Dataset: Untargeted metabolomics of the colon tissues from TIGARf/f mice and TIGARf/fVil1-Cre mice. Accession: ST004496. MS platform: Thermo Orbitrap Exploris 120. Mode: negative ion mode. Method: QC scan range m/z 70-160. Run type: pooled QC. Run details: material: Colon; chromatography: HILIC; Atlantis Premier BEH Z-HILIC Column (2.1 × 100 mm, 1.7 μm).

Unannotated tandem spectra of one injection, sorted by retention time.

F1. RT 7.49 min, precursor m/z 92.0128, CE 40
Product m/z | Rel. Int.
--- | ---
59.3448 | 24
65.0146 | 83
66.0099 | 100
80.2537 | 26

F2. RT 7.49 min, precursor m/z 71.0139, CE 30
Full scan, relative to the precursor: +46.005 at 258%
Product m/z | Rel. Int.
--- | ---
53.0689 | 17
71.0140 | 100

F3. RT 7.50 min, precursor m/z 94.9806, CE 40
Product m/z | Rel. Int.
--- | ---
76.9702 | 100
83.0994 | 9
94.9809 | 60

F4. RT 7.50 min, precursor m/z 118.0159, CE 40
Product m/z | Rel. Int.
--- | ---
66.0101 | 11
74.0249 | 5
90.0099 | 30
100.9262 | 14
114.0617 | 4
118.0159 | 100

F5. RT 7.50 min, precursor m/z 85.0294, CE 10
Product m/z | Rel. Int.
--- | ---
57.9935 | 51
85.0298 | 100

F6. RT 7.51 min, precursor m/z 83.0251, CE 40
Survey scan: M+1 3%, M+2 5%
Product m/z | Rel. Int.
--- | ---
55.3026 | 1
65.3419 | 1
68.0016 | 5
83.0251 | 100

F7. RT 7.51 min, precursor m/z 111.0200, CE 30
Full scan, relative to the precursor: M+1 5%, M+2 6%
Product m/z | Rel. Int.
--- | ---
75.6548 | 11
80.7859 | 10
111.0203 | 100

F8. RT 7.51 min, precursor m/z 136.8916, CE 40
Product m/z | Rel. Int.
--- | ---
50.2297 | 10
66.0098 | 11
75.8409 | 12
82.2375 | 11
82.8307 | 10
88.3284 | 10
136.8918 | 100

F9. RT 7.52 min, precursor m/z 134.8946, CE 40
Product m/z | Rel. Int.
--- | ---
66.0097 | 27
71.9597 | 3
92.0258 | 7
93.0208 | 10
94.0798 | 4
108.0316 | 4
134.8947 | 100

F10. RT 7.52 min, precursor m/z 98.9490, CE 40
Product m/z | Rel. Int.
--- | ---
50.7577 | 4
59.0139 | 51
98.9491 | 100

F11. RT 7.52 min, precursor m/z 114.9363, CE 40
Product m/z | Rel. Int.
--- | ---
54.3145 | 8
97.9317 | 14
114.9357 | 100

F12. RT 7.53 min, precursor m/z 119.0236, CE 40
Product m/z | Rel. Int.
--- | ---
61.9883 | 19
66.0097 | 77
76.9701 | 100
92.0126 | 17
93.0208 | 33
94.9809 | 24
101.0071 | 9
111.8763 | 8

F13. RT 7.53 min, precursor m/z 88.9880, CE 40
Product m/z | Rel. Int.
--- | ---
57.9343 | 56
60.9933 | 100
88.9865 | 47

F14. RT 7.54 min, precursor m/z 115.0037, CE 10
Product m/z | Rel. Int.
--- | ---
71.0502 | 100

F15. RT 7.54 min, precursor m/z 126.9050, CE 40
Product m/z | Rel. Int.
--- | ---
59.0135 | 2
61.9887 | 3
80.0583 | 3
126.9052 | 100

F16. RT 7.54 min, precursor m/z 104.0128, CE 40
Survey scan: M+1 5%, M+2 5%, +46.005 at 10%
Product m/z | Rel. Int.
--- | ---
65.6851 | 6
101.1804 | 6
101.4151 | 6
104.0129 | 100

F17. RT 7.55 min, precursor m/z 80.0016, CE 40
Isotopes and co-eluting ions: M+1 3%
Product m/z | Rel. Int.
--- | ---
70.5518 | 2
80.0017 | 100

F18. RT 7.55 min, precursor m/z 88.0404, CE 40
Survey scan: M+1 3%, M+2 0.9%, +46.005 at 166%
Product m/z | Rel. Int.
--- | ---
50.3180 | 6
88.0404 | 100

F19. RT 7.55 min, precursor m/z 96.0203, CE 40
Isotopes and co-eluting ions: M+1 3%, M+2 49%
Product m/z | Rel. Int.
--- | ---
51.6146 | 2
63.1648 | 2
67.1439 | 3
78.3876 | 2
81.6393 | 2
83.3314 | 3
96.0204 | 100

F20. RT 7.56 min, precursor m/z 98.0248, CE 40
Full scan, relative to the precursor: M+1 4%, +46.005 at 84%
Product m/z | Rel. Int.
--- | ---
98.0248 | 100

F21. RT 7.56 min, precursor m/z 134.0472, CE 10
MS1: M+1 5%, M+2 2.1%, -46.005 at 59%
Product m/z | Rel. Int.
--- | ---
107.0237 | 2
134.0474 | 100

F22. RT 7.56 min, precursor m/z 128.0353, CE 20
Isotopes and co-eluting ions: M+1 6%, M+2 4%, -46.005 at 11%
Product m/z | Rel. Int.
--- | ---
99.9940 | 5
128.0355 | 100

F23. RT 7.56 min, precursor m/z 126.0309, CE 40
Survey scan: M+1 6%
Product m/z | Rel. Int.
--- | ---
51.2406 | 18
53.4516 | 20
55.0304 | 37
58.4923 | 20
59.8541 | 22
68.2071 | 20
126.0313 | 100

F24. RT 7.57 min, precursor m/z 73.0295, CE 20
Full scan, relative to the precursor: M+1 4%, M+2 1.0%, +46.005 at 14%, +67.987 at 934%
Product m/z | Rel. Int.
--- | ---
57.9933 | 100
67.5951 | 60

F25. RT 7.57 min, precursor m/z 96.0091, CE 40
Product m/z | Rel. Int.
--- | ---
96.0092 | 23
96.0205 | 100

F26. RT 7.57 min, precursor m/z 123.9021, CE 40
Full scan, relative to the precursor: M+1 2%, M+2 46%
Product m/z | Rel. Int.
--- | ---
72.9409 | 13
88.4391 | 12
123.9022 | 100

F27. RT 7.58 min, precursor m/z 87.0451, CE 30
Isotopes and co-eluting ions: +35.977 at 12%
Product m/z | Rel. Int.
--- | ---
60.3811 | 83
62.2245 | 77
85.1076 | 100
87.0454 | 88

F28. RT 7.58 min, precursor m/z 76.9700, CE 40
Product m/z | Rel. Int.
--- | ---
67.2042 | 31
76.9702 | 100

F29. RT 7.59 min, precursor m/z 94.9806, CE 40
Product m/z | Rel. Int.
--- | ---
71.0078 | 8
76.9701 | 77
79.1081 | 9
94.9808 | 100

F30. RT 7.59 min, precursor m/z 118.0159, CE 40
Product m/z | Rel. Int.
--- | ---
58.9814 | 5
66.0099 | 9
90.0101 | 36
100.9260 | 12
118.0158 | 100

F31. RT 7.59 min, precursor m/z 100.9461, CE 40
Product m/z | Rel. Int.
--- | ---
54.6957 | 13
56.3108 | 12
79.2850 | 13
100.9463 | 100

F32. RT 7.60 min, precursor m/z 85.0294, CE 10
Product m/z | Rel. Int.
--- | ---
57.9935 | 73
85.0294 | 100

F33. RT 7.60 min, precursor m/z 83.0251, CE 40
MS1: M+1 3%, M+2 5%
Product m/z | Rel. Int.
--- | ---
68.0016 | 8
83.0251 | 100

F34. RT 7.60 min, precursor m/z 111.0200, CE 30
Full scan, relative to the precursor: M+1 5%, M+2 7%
Product m/z | Rel. Int.
--- | ---
63.2106 | 9
63.5981 | 11
74.8322 | 9
87.5895 | 9
111.0203 | 100

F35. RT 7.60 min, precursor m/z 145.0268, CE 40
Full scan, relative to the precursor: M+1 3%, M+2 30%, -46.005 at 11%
Product m/z | Rel. Int.
--- | ---
61.9885 | 12
66.0100 | 18
71.0507 | 6
83.8794 | 4
145.0267 | 100

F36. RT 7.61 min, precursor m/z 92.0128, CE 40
Product m/z | Rel. Int.
--- | ---
65.0147 | 92
66.0099 | 100
67.0649 | 25

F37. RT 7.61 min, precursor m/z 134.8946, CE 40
Product m/z | Rel. Int.
--- | ---
66.0098 | 29
92.0260 | 8
93.0210 | 9
108.0317 | 11
134.8949 | 100

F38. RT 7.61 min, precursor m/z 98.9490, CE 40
Product m/z | Rel. Int.
--- | ---
59.0139 | 53
98.9491 | 100

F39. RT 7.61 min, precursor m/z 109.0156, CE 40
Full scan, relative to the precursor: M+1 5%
Product m/z | Rel. Int.
--- | ---
63.0153 | 6
66.0099 | 12
109.0156 | 100

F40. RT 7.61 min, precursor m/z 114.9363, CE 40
Product m/z | Rel. Int.
--- | ---
71.0139 | 8
97.9318 | 9
109.1090 | 7
114.9356 | 100

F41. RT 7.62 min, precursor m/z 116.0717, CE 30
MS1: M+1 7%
Product m/z | Rel. Int.
--- | ---
99.9264 | 27
116.0712 | 100

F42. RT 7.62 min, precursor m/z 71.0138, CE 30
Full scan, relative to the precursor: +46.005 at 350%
Product m/z | Rel. Int.
--- | ---
71.0140 | 100

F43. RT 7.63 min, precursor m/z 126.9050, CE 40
Product m/z | Rel. Int.
--- | ---
54.7655 | 2
59.0137 | 3
60.6400 | 2
71.7632 | 2
81.7082 | 2
110.2955 | 2
126.9052 | 100

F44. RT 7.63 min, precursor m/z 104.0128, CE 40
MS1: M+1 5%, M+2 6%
Product m/z | Rel. Int.
--- | ---
56.0377 | 7
57.1030 | 6
81.2364 | 7
104.0129 | 100

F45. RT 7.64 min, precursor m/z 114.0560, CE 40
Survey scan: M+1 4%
Product m/z | Rel. Int.
--- | ---
53.8236 | 22
68.1693 | 19
75.3279 | 21
85.1036 | 21
86.4694 | 20
102.0118 | 26
114.0559 | 100

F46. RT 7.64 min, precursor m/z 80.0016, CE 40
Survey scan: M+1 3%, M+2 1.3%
Product m/z | Rel. Int.
--- | ---
58.7224 | 2
58.7365 | 3
73.1385 | 2
80.0016 | 100

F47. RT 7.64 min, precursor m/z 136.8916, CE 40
Product m/z | Rel. Int.
--- | ---
56.9721 | 10
126.1639 | 10
133.0995 | 10
136.8918 | 100

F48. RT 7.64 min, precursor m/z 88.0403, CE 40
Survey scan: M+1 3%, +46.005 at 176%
Product m/z | Rel. Int.
--- | ---
88.0404 | 100

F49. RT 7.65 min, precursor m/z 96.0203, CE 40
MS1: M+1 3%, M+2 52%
Product m/z | Rel. Int.
--- | ---
96.0092 | 19
96.0204 | 100

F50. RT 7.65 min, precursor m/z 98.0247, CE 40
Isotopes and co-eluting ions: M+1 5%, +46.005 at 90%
Product m/z | Rel. Int.
--- | ---
54.6241 | 9
55.5307 | 10
73.8414 | 11
98.0249 | 100

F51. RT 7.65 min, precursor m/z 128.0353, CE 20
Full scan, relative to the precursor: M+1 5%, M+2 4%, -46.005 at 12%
Product m/z | Rel. Int.
--- | ---
99.9943 | 5
128.0355 | 100
